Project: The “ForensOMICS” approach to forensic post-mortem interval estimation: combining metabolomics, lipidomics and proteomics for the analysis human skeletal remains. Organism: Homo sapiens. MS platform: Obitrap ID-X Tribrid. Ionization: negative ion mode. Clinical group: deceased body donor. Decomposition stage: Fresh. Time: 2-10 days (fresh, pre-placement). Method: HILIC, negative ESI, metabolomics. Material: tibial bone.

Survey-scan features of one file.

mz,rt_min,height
914.252,2.83,4.3e4
656.882,2.83,4.2e4
693.492,2.83,4.2e4
519.388,2.83,4.1e4
534.389,2.83,4.0e4
834.291,2.83,3.8e4
372.274,2.83,3.4e4
550.384,2.83,3.3e4
398.202,2.83,3.2e4
409.330,2.83,3.2e4
1092.992,2.83,3.1e4
562.268,2.83,3.0e4
627.409,2.83,3.0e4
428.300,2.83,3.0e4
463.377,2.84,9.1e4
495.362,2.84,8.7e4
469.127,2.84,8.4e4
421.297,2.84,8.4e4
374.316,2.84,8.3e4
620.408,2.84,8.2e4
577.394,2.84,7.2e4
505.334,2.84,7.1e4
459.321,2.84,7.0e4
496.410,2.84,6.6e4
566.379,2.84,6.5e4
621.418,2.84,6.4e4
396.205,2.84,6.2e4
773.485,2.84,6.1e4
411.321,2.84,6.0e4
512.176,2.84,5.8e4
447.294,2.84,5.1e4
593.468,2.84,4.8e4
459.196,2.84,4.6e4
735.503,2.84,4.5e4
976.282,2.84,4.4e4
536.882,2.84,4.2e4
635.437,2.84,3.7e4
461.336,2.84,3.5e4
676.462,2.84,3.4e4
371.290,2.84,3.1e4
380.064,2.84,3.1e4
471.227,2.84,3.0e4
477.323,2.85,1.4e5
375.256,2.85,8.2e4
503.372,2.85,5.2e4
518.284,2.85,3.5e4
463.325,2.86,8.7e4
424.305,2.86,7.1e4
391.250,2.86,4.7e4
586.357,2.86,3.7e4
641.476,2.86,3.2e4
690.225,2.86,3.1e4
409.305,2.86,3.0e4
685.560,2.87,1.3e5
471.378,2.87,1.2e5
494.292,2.87,9.4e4
476.347,2.87,9.0e4
470.358,2.87,8.9e4
357.279,2.87,8.8e4
566.512,2.87,8.3e4
412.305,2.87,7.3e4
1091.720,2.87,6.9e4
665.427,2.87,6.8e4
485.208,2.87,6.0e4
730.542,2.87,5.7e4
1071.656,2.87,5.4e4
656.571,2.87,4.5e4
665.358,2.87,4.5e4
398.089,2.87,4.1e4
411.233,2.87,3.7e4
662.362,2.87,3.1e4
591.388,2.88,1.5e5
477.156,2.88,1.3e5
417.221,2.88,1.1e5
683.154,2.88,1.1e5
475.156,2.88,1.0e5
820.244,2.88,9.0e4
422.111,2.88,8.8e4
877.765,2.88,8.0e4
379.320,2.88,6.2e4
479.192,2.88,6.2e4
498.305,2.88,5.3e4
635.504,2.88,5.3e4
379.351,2.88,5.2e4
659.448,2.88,5.2e4
437.266,2.88,4.9e4
553.196,2.88,4.8e4
467.347,2.88,4.8e4
888.230,2.88,4.8e4
571.334,2.88,4.7e4
658.544,2.88,4.2e4
894.646,2.88,4.2e4
588.284,2.88,4.0e4
589.284,2.88,3.8e4
511.320,2.88,3.7e4
871.754,2.88,3.5e4
383.351,2.88,3.3e4
721.455,2.88,3.3e4
637.451,2.88,3.1e4
758.213,2.88,3.1e4
